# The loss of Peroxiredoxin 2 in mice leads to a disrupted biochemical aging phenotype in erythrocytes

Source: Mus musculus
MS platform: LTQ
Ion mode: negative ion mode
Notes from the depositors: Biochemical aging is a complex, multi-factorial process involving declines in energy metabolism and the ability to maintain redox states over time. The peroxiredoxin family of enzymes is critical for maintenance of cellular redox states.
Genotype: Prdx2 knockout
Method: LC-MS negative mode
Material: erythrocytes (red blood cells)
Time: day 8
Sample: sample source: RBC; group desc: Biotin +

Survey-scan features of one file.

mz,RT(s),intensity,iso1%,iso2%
192.2,356,5.9e3,-,-
844.3,356,5.6e3,-,-
218.2,356,5.4e3,-,-
608.9,356,5.2e3,-,-
438.5,356,4.8e3,-,-
340.7,356,3.6e3,-,-
908.2,356,3.2e3,-,-
602.4,356,3.0e3,-,-
855.6,357,1.2e4,-,-
878.4,357,8.8e3,-,-
850.3,357,8.0e3,-,-
695.4,357,6.7e3,-,-
393.4,357,5.9e3,-,-
797.5,357,5.9e3,-,-
704.4,357,5.9e3,-,-
154.2,357,5.9e3,-,-
901.6,357,5.8e3,-,-
781.1,357,5.5e3,-,-
337.4,357,5.5e3,-,-
360.7,357,4.6e3,-,-
607.8,357,4.4e3,-,-
771.7,357,4.3e3,-,-
378.0,357,4.0e3,-,-
306.4,357,3.2e3,-,-
147.1,357,1.1e4,-,-
888.7,357,1.0e4,-,-
792.6,357,1.0e4,-,-
749.5,357,9.9e3,41,-
690.8,357,7.4e3,-,-
407.6,357,7.4e3,-,-
355.2,357,7.2e3,-,-
708.0,357,7.0e3,-,-
677.7,357,6.3e3,-,-
681.9,357,5.7e3,-,-
619.6,357,5.2e3,-,-
374.7,357,5.1e3,-,-
451.3,357,4.6e3,-,-
383.5,357,4.2e3,-,-
772.8,357,4.2e3,-,-
435.1,357,3.7e3,-,-
